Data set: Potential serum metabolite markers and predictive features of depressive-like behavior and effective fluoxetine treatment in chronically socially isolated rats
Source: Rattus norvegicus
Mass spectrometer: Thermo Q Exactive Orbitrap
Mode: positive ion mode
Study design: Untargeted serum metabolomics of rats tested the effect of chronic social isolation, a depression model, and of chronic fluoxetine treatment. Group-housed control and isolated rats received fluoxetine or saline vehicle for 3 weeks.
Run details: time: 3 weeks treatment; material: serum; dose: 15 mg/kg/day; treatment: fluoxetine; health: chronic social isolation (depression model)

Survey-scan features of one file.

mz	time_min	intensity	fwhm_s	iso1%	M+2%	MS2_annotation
95.0602	29.90	3.1e6	28	-	-
100.0754	30.30	3.1e6	14	-	-
95.0602	30.30	3.0e6	14	-	-
81.0447	30.36	6.6e6	31	5	-	C4H5N2+
95.0602	30.77	2.6e6	18	-	-
83.0602	30.95	5.3e7	28	5	-
83.0602	31.12	4.8e7	25	-	-
100.0756	31.18	2.0e6	28	-	-	C5H10NO+
84.0635	31.30	2.3e6	35	-	-
81.0447	31.36	5.7e6	53	4	-
100.0755	31.36	2.9e6	21	-	-	C5H10NO+
95.0602	31.36	2.6e6	21	-	-	C5H7N2+
83.0602	31.47	4.8e7	25	-	-
83.0602	31.89	4.6e7	18	-	-
83.0602	32.18	4.4e7	18	6	-
100.0755	32.48	2.3e6	39	-	-	C5H10NO+
83.0602	32.77	5.3e7	46	-	-
100.0755	32.83	2.5e6	18	-	-
